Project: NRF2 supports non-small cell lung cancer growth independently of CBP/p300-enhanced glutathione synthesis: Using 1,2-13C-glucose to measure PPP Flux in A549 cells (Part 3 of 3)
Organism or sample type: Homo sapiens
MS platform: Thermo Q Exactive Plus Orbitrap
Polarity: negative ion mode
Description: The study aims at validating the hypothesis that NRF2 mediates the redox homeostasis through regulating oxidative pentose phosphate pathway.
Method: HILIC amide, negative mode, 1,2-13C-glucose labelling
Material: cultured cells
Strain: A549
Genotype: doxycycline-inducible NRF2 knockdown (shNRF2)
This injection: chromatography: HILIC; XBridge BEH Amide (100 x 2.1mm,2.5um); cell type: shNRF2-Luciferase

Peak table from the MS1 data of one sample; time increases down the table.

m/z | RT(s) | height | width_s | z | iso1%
91.030 | 236 | 4.2e6 | 4 | 1 | 6
116.062 | 236 | 3.7e5 | 3 | - | -
440.903 | 236 | 3.7e5 | 8 | - | -
163.051 | 237 | 4.2e6 | 4 | - | -
101.023 | 237 | 2.6e6 | 4 | - | -
339.061 | 237 | 8.4e5 | 4 | - | -
182.065 | 237 | 5.3e5 | 2 | - | -
746.852 | 237 | 3.8e5 | 6 | - | -
72.016 | 237 | 3.6e5 | 3 | - | -
551.901 | 237 | 3.3e5 | 8 | - | -
133.041 | 237 | 8.3e5 | 3 | - | -
132.945 | 237 | 8.2e5 | 8 | - | -
148.043 | 237 | 5.2e5 | 4 | - | -
437.038 | 237 | 5.1e5 | 3 | - | -
170.997 | 237 | 3.0e5 | 3 | - | -
61.017 | 237 | 3.6e6 | 5 | - | -
74.031 | 237 | 3.1e5 | 4 | - | -
156.995 | 237 | 1.6e6 | 9 | - | -
61.025 | 237 | 8.5e5 | 3 | - | -
91.036 | 237 | 6.1e5 | 3 | - | -
60.019 | 237 | 5.3e5 | 6 | - | -
104.042 | 237 | 4.3e5 | 3 | - | -
124.065 | 238 | 1.8e6 | 3 | - | -
117.048 | 238 | 1.3e6 | 2 | - | -
92.042 | 238 | 7.8e5 | 1 | - | -
73.025 | 238 | 7.1e5 | 3 | - | -
105.048 | 238 | 5.3e5 | 3 | - | -
95.981 | 238 | 3.2e5 | 2 | - | -
89.023 | 238 | 4.5e6 | 2 | - | -
157.054 | 238 | 1.7e6 | 4 | - | -
159.991 | 238 | 9.3e5 | 8 | - | -
167.082 | 238 | 8.5e5 | 3 | - | -
232.105 | 238 | 6.1e5 | 3 | - | -
356.941 | 238 | 5.0e5 | 7 | - | -
72.019 | 238 | 4.7e5 | 3 | - | -
166.076 | 238 | 4.4e5 | 4 | - | -
61.017 | 238 | 3.6e6 | 1 | - | -
143.030 | 238 | 5.9e5 | 4 | - | -
157.000 | 239 | 5.6e5 | 7 | - | -
156.974 | 239 | 3.1e5 | 2 | - | -
156.983 | 239 | 1.7e6 | 8 | - | -
518.909 | 239 | 7.4e5 | 9 | - | -
142.970 | 239 | 4.0e5 | 4 | - | -
434.948 | 240 | 2.8e6 | 7 | - | -
616.887 | 240 | 3.9e5 | 6 | - | -
187.097 | 240 | 3.8e5 | 2 | - | -
336.971 | 240 | 3.7e6 | 7 | 1 | 10
532.925 | 240 | 1.2e6 | 7 | 1 | 15
630.903 | 240 | 5.2e5 | 6 | - | -
241.217 | 240 | 3.6e5 | 20 | - | -
422.930 | 240 | 3.6e5 | 5 | - | -
61.017 | 240 | 3.7e6 | 1 | - | -
436.946 | 240 | 6.9e5 | 6 | - | -
435.952 | 240 | 3.5e5 | 5 | - | -
420.933 | 241 | 1.7e6 | 8 | - | -
310.956 | 241 | 3.0e5 | 4 | - | -
238.994 | 241 | 2.4e6 | 7 | - | -
322.955 | 241 | 1.8e6 | 6 | 1 | 12
406.917 | 241 | 5.5e5 | 7 | 1 | 14
224.978 | 241 | 1.2e6 | 5 | - | -
156.984 | 241 | 7.9e5 | 1 | - | -
308.940 | 241 | 5.4e5 | 5 | - | -
418.974 | 241 | 6.1e5 | 4 | - | -
404.958 | 241 | 4.8e5 | 3 | - | -
141.070 | 241 | 3.8e5 | 2 | - | -
112.984 | 242 | 2.5e6 | 2 | - | -
134.046 | 242 | 2.8e6 | 5 | - | -
115.039 | 242 | 6.5e5 | 15 | 1 | 12
269.249 | 242 | 4.8e5 | 16 | - | -
140.962 | 242 | 3.6e5 | 4 | - | -
306.981 | 242 | 5.6e5 | 5 | - | -
157.054 | 242 | 3.9e5 | 2 | - | -
297.280 | 242 | 3.2e5 | 18 | - | -
221.030 | 243 | 7.4e5 | 7 | - | -
196.058 | 243 | 6.2e5 | 3 | - | -
249.977 | 243 | 6.0e5 | 7 | - | -
263.097 | 243 | 4.9e5 | 3 | 1 | 20
198.074 | 243 | 4.2e5 | 3 | - | -
141.011 | 243 | 4.0e5 | 1 | - | -
141.010 | 243 | 3.8e5 | 4 | - | -
265.075 | 243 | 3.5e5 | 12 | - | -
183.078 | 243 | 3.7e6 | 5 | - | -
114.935 | 243 | 1.8e6 | 3 | - | -
181.071 | 243 | 1.5e6 | 4 | - | -
233.007 | 243 | 4.0e5 | 3 | - | -
182.043 | 243 | 3.0e5 | 4 | - | -
119.016 | 243 | 1.6e6 | 4 | 1 | 5
180.033 | 243 | 1.5e6 | 3 | - | -
139.050 | 243 | 4.8e5 | 2 | - | -
112.984 | 243 | 3.2e6 | 2 | 1 | 4
182.056 | 243 | 1.2e6 | 2 | 1 | 9
148.043 | 243 | 3.9e5 | 8 | - | -
134.046 | 244 | 4.5e6 | 2 | 1 | 9
181.028 | 244 | 2.7e6 | 2 | 1 | 6
138.039 | 244 | 4.3e5 | 1 | - | -
140.962 | 244 | 4.2e5 | 3 | - | -
160.911 | 244 | 3.2e5 | 6 | - | -
75.007 | 244 | 1.0e6 | 2 | - | -
196.036 | 244 | 3.4e5 | 6 | - | -
195.033 | 244 | 1.1e6 | 6 | - | -
